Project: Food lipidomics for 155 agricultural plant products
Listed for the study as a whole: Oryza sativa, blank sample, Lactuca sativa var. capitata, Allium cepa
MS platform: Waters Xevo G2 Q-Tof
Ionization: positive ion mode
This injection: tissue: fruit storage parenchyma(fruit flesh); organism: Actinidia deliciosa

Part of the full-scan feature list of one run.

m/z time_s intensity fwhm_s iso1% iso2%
167.034 392 3.0e2 4 - -
427.367 392 2.9e2 3 - -
926.778 392 4.9e2 1 - -
998.806 392 2.5e2 2 - -
772.271 392 9.6e2 3 - -
183.152 392 4.8e2 2 - -
971.771 392 4.3e2 1 - -
782.557 392 3.4e2 4 - -
877.714 392 3.2e2 2 86 -
716.523 392 3.2e2 3 - -
979.735 392 2.8e2 1 - -
1055.784 392 5.5e2 3 51 -
885.721 393 5.2e2 1 - -
1077.825 393 4.4e2 1 - -
970.781 393 4.0e2 2 - -
941.800 393 2.7e2 2 - -
859.699 393 2.5e2 4 - -
581.579 393 3.8e2 2 - -
969.804 393 3.1e2 2 - -
694.665 393 2.4e2 3 - -
911.755 393 6.9e2 1 - -
151.126 393 3.3e2 1 - -
884.692 393 3.3e2 1 - -
934.718 393 3.2e2 1 - -
858.725 393 3.2e2 3 - -
816.672 393 2.5e2 2 - -
933.723 393 2.2e2 2 - -
188.957 393 9.5e2 8 - -
872.588 393 9.5e2 3 - -
932.470 393 6.4e2 1 - -
215.013 393 5.3e2 4 - -
1052.832 393 5.0e2 3 - -
814.667 394 1.0e3 3 - -
884.743 394 4.2e2 2 - -
1078.862 394 4.0e2 1 - -
873.567 394 4.0e2 2 - -
919.722 394 3.8e2 5 - -
951.782 394 3.0e2 3 - -
716.510 394 2.7e2 3 - -
118.087 394 2.5e2 3 - -
149.932 394 7.2e2 2 - -
931.819 394 6.0e2 2 31 -
190.955 394 5.4e2 3 - -
910.715 394 3.8e2 2 - -
129.103 394 3.2e2 2 - -
903.521 394 3.0e2 2 - -
1056.766 394 2.4e2 2 - -
954.766 394 3.8e2 2 - -
301.221 394 3.4e2 3 - -
971.795 394 3.4e2 2 - -
575.491 394 3.3e2 3 - -
156.141 394 2.3e2 2 - -
971.813 395 4.5e2 4 - -
553.966 395 3.4e2 3 - -
788.611 395 3.4e2 2 - -
786.601 395 3.3e2 2 - -
199.172 395 2.3e2 4 - -
931.768 395 5.9e2 2 - -
1082.784 395 4.1e2 1 - -
207.160 395 3.9e2 3 - -
717.527 395 2.4e2 2 - -
155.119 395 5.2e2 3 - -
209.084 395 4.7e2 2 - -
844.686 395 4.6e2 4 - -
954.824 395 4.5e2 3 - -
877.722 395 3.6e2 3 - -
863.768 395 2.5e2 2 - -
553.444 395 7.4e2 1 - -
190.958 395 5.8e2 1 - -
893.718 395 4.9e2 5 86 -
699.598 395 4.8e2 2 - -
392.282 395 4.5e2 3 - -
718.532 395 3.4e2 2 - -
151.121 395 3.3e2 3 - -
553.474 396 5.0e2 2 - -
714.500 396 4.3e2 7 - -
958.819 396 3.3e2 4 - -
1004.843 396 2.5e2 4 - -
696.678 396 5.5e2 3 - -
885.753 396 5.3e2 2 - -
111.090 396 4.6e2 6 - -
920.738 396 4.6e2 2 - -
877.709 396 4.5e2 3 - -
935.748 396 3.1e2 3 - -
902.783 396 3.0e2 4 - -
853.710 396 3.0e2 5 - -
1077.851 396 5.9e2 3 - -
872.724 396 5.8e2 4 - -
1082.797 396 5.1e2 1 - -
873.574 396 4.9e2 2 - -
784.576 396 3.8e2 3 - -
959.793 396 5.6e2 2 - -
1076.810 396 4.9e2 2 - -
128.106 396 4.1e2 10 - -
783.571 396 3.4e2 1 - -
926.805 396 3.1e2 1 - -
880.766 396 3.0e2 1 - -
149.930 397 8.8e2 2 - -
927.765 397 4.6e2 2 - -
917.750 397 4.2e2 4 - -
690.515 397 3.3e2 4 - -
845.676 397 3.1e2 1 - -
925.755 397 9.1e2 5 - -
954.778 397 6.3e2 1 - -
338.339 397 4.5e2 3 - -
1031.881 397 2.7e2 2 - -
169.134 397 1.0e3 9 - -
982.817 397 3.8e2 2 - -
897.757 397 3.7e2 3 - -
167.033 397 4.5e2 2 - -
199.168 397 3.2e2 6 - -
301.211 397 3.0e2 3 - -
716.518 397 2.7e2 2 - -
1028.838 397 2.4e2 4 - -
940.735 398 8.3e2 2 - -
427.378 398 6.6e2 2 - -
190.954 398 5.7e2 3 - -
942.729 398 5.5e2 2 - -
782.571 398 5.0e2 10 - -
545.471 398 3.3e2 4 60 -
940.806 398 2.9e2 1 - -
877.701 398 2.5e2 2 - -
919.740 398 5.1e2 2 76 -
873.723 398 4.0e2 2 - -
866.687 398 3.8e2 4 - -
279.157 398 3.0e2 3 - -
397.371 398 2.7e2 2 - -
942.836 398 2.6e2 2 - -
151.116 398 2.5e2 2 - -
688.487 398 3.0e2 3 - -
156.135 398 2.9e2 3 - -
898.733 398 2.8e2 2 - -
756.549 398 2.6e2 3 - -
155.112 398 2.5e2 2 - -
941.797 398 2.4e2 2 - -
938.743 398 4.3e2 2 - -
111.094 398 4.0e2 2 - -
953.807 399 6.3e2 1 - -
714.520 399 3.6e2 3 - -
1000.807 399 3.3e2 5 - -
865.688 399 1.0e3 5 - -
928.814 399 7.5e2 3 69 -
942.817 399 5.6e2 2 - -
917.816 399 5.4e2 2 - -
947.774 399 2.6e2 2 - -
1018.853 399 2.5e2 5 - -
955.748 399 6.2e2 2 - -
879.738 399 5.2e2 2 - -
1030.870 399 4.5e2 5 - -
397.384 399 4.2e2 2 - -
1005.774 399 2.5e2 2 - -
940.714 400 9.5e2 1 73 -
929.769 400 5.9e2 2 - -
866.668 400 3.7e2 3 - -
151.123 400 3.6e2 9 - -
903.786 400 2.7e2 2 - -
760.612 400 2.6e2 2 - -
787.587 400 2.3e2 2 - -
904.757 400 9.9e2 3 - -
872.712 400 5.9e2 2 - -
919.757 400 5.0e2 1 - -
913.720 400 4.3e2 1 - -
931.740 400 3.2e2 3 - -
880.753 400 3.2e2 4 - -
971.827 400 2.8e2 2 - -
958.790 400 2.8e2 4 - -
872.580 400 8.1e2 5 - -
890.693 400 6.8e2 2 - -
887.725 400 6.5e2 2 - -
958.830 400 5.3e2 2 - -
946.804 400 2.5e2 3 - -
941.738 400 8.8e2 6 - -
531.964 400 7.4e2 2 - -
170.122 400 5.6e2 2 - -
392.293 400 3.4e2 2 - -
139.124 400 3.4e2 4 - -
886.741 401 9.8e2 6 - -
1028.827 401 5.0e2 2 - -
531.456 401 9.7e2 4 49 -
171.148 401 6.6e2 4 - -
957.837 401 8.1e2 3 - -
938.790 401 6.9e2 4 - -
1001.826 401 4.7e2 2 - -
183.146 401 4.1e2 3 - -
171.137 401 2.8e2 2 - -
871.726 401 2.4e2 3 - -
188.959 401 7.4e2 2 - -
142.121 401 6.9e2 1 - -
939.776 401 6.0e2 2 - -
984.819 401 3.3e2 3 - -
1031.860 401 3.3e2 3 - -
1004.858 401 2.8e2 3 - -
147.931 402 8.5e2 10 - -
149.936 402 6.7e2 2 - -
531.954 402 6.2e2 4 77 -
215.017 402 5.6e2 6 - -
784.571 402 5.3e2 1 - -
427.378 402 4.7e2 3 - -
948.776 402 3.6e2 5 - -
171.151 402 3.5e2 2 - -
916.714 402 3.3e2 5 - -
155.116 402 3.0e2 3 - -
279.153 402 2.5e2 3 - -
1027.820 402 9.2e2 6 - -
1040.841 402 3.1e2 3 - -
953.779 402 8.8e2 3 - -
929.804 402 5.0e2 4 - -
1031.765 402 2.5e2 1 - -
917.774 402 6.7e2 2 24 -
941.711 402 6.4e2 2 - -
1057.829 402 2.8e2 2 - -
967.815 402 2.3e2 4 - -
170.129 403 8.3e2 2 - -
871.549 403 5.8e2 2 - -
1033.826 403 4.1e2 1 - -
114.090 403 3.6e2 8 - -
1032.762 403 4.0e2 2 - -
938.778 403 5.9e2 4 - -
338.341 403 4.3e2 1 - -
1028.839 403 4.2e2 2 - -
1464.970 403 4.1e2 3 - -
887.758 403 3.4e2 1 - -
167.036 403 3.3e2 4 - -
957.825 404 7.7e2 3 - -
149.931 404 7.3e2 5 - -
904.731 404 5.9e2 2 - -
523.959 404 5.6e2 4 - -
898.741 404 4.0e2 3 - -
939.795 404 3.9e2 1 62 -
137.107 404 2.5e2 5 - -
980.792 404 4.9e2 1 - -
690.507 404 4.2e2 1 - -
1030.864 404 2.8e2 3 - -
142.122 404 2.6e2 3 - -
1057.785 404 7.2e2 4 - -
917.794 404 5.5e2 9 - -
924.761 404 4.9e2 2 69 -
943.808 404 4.2e2 2 - -
931.811 404 3.7e2 3 - -
1059.810 404 2.5e2 3 - -
149.023 404 9.6e2 4 - -
916.807 404 6.1e2 2 - -
171.147 404 5.0e2 4 - -
948.785 404 3.6e2 2 - -
920.755 404 3.4e2 3 72 -
716.513 404 2.3e2 2 - -
871.573 405 9.5e2 3 - -
1054.838 405 7.4e2 3 - -
129.103 405 6.2e2 1 - -
872.715 405 4.4e2 2 - -
301.215 405 3.6e2 1 - -
139.121 405 3.4e2 4 - -
688.480 405 2.7e2 2 - -
894.739 405 2.4e2 3 - -
170.123 405 7.1e2 2 - -
1054.856 405 5.9e2 3 - -
884.711 405 5.8e2 3 - -
1466.001 405 3.6e2 4 - -
786.604 405 3.6e2 6 - -
981.807 405 2.9e2 2 - -
840.761 405 5.9e2 1 - -
947.782 405 5.7e2 3 - -
948.765 405 5.0e2 1 - -
919.725 405 4.9e2 4 - -
128.106 405 4.8e2 6 - -
188.961 405 4.1e2 2 - -
983.771 405 2.7e2 3 - -
1464.998 406 6.7e2 3 - -
690.494 406 5.3e2 1 - -
928.776 406 4.9e2 3 - -
879.736 406 4.1e2 3 - -
301.212 406 4.3e2 3 - -
880.741 406 4.2e2 3 - -
1058.816 406 3.9e2 4 - -
981.745 406 3.1e2 4 - -
982.765 406 3.0e2 2 - -
787.608 406 2.3e2 2 - -
913.776 406 3.5e2 2 - -
903.734 407 7.4e2 4 - -
114.088 407 2.4e2 4 - -
169.131 407 6.5e2 2 - -
978.786 407 4.6e2 2 - -
167.033 407 4.4e2 3 - -
957.795 407 3.1e2 1 - -
129.106 407 2.7e2 2 - -
1083.804 407 2.6e2 2 - -
188.957 407 7.0e2 4 - -
931.785 407 6.6e2 3 - -
871.563 407 6.3e2 2 80 -
897.740 407 2.6e2 4 - -
888.720 407 9.3e2 4 - -
149.931 407 8.7e2 4 - -
890.729 407 4.4e2 4 65 -
937.756 407 4.3e2 2 - -
1045.873 407 4.0e2 3 - -
691.513 407 3.0e2 2 - -
1079.873 408 6.7e2 4 - -
183.150 408 4.3e2 4 - -
1080.852 408 3.3e2 2 - -
209.080 408 2.8e2 4 - -
973.795 408 2.7e2 2 - -
215.019 408 7.2e2 3 - -
955.812 408 7.1e2 3 - -
1079.821 408 6.8e2 2 - -
147.925 408 4.8e2 2 - -
183.146 408 4.7e2 6 - -
716.534 408 3.9e2 3 - -
338.340 408 3.5e2 4 - -
932.714 408 2.8e2 3 - -
930.759 408 9.7e2 3 - -
886.740 408 5.5e2 5 - -
888.771 408 5.4e2 2 - -
941.791 408 2.9e2 2 - -
978.795 408 2.7e2 1 - -
1054.848 409 3.2e2 2 - -
142.124 409 2.7e2 4 - -
915.754 409 8.4e2 3 - -
904.735 409 7.9e2 5 - -
169.134 409 7.6e2 3 - -
888.759 409 5.2e2 3 - -
858.688 409 5.0e2 3 - -
690.511 409 4.4e2 3 - -
147.932 409 7.3e2 3 - -
784.579 409 4.7e2 1 - -
279.161 409 4.0e2 5 - -
158.151 409 3.8e2 2 - -
906.764 410 5.9e2 1 - -
690.519 410 3.6e2 2 - -
943.822 410 3.0e2 2 - -
919.740 410 4.8e2 3 - -
207.157 410 4.4e2 2 - -
392.284 410 4.1e2 1 - -
786.586 410 3.1e2 1 - -
871.578 410 7.6e2 2 - -
957.846 410 5.3e2 4 - -
931.808 410 4.2e2 4 - -
917.827 410 6.7e2 1 - -
782.561 410 4.7e2 7 26 -
913.781 410 4.2e2 2 - -
941.800 410 2.3e2 2 - -
955.820 411 3.8e2 2 - -
427.391 411 2.5e2 4 - -
913.767 411 6.8e2 4 - -
916.710 411 4.0e2 2 - -
167.029 411 3.5e2 4 - -
887.757 411 2.8e2 3 - -
190.956 411 6.9e2 13 - -
918.814 411 4.4e2 2 - -
958.830 411 4.1e2 1 - -
139.123 411 3.1e2 1 - -
301.215 412 2.8e2 2 - -
812.662 412 8.0e2 2 - -
812.683 412 5.4e2 4 - -
955.801 412 4.1e2 4 - -
784.588 412 3.5e2 1 - -
918.799 412 7.1e2 3 26 -
215.016 412 6.2e2 5 - -
427.377 412 4.6e2 16 - -
942.819 412 2.8e2 5 - -
858.705 412 2.7e2 3 - -
183.151 412 5.7e2 2 - -
899.742 412 2.6e2 2 - -
131.112 412 2.5e2 2 - -
909.268 413 8.4e2 1 - -
716.510 413 5.1e2 1 - -
871.565 413 4.8e2 2 64 -
910.255 413 4.2e2 2 - -
947.269 413 2.9e2 3 - -
879.736 413 2.8e2 3 - -
171.138 413 2.8e2 2 - -
155.117 413 2.4e2 5 - -
714.495 413 3.2e2 3 - -
888.761 413 3.1e2 1 - -
879.701 413 2.8e2 1 - -
954.771 413 2.4e2 2 - -
206.152 413 2.3e2 2 - -
215.019 413 5.8e2 3 - -
959.860 413 3.8e2 2 - -
947.292 413 3.4e2 2 52 -
921.746 413 2.9e2 3 - -
909.236 413 4.5e2 2 - -
125.108 413 4.0e2 6 - -
782.576 413 3.3e2 2 - -
872.586 414 8.4e2 2 - -
139.124 414 2.9e2 4 - -
207.161 414 2.3e2 4 - -
887.747 414 9.7e2 1 - -
895.742 414 4.0e2 3 - -
855.728 414 3.5e2 3 - -
114.093 414 3.2e2 3 - -
956.869 414 3.0e2 2 - -
118.086 414 2.6e2 2 - -
960.826 414 4.5e2 2 - -
301.219 414 3.2e2 2 - -
190.959 414 7.3e2 4 - -
918.789 414 5.5e2 1 - -
915.774 414 3.5e2 3 - -
984.780 414 2.2e2 2 - -
147.934 415 8.6e2 3 - -
928.790 415 6.3e2 3 - -
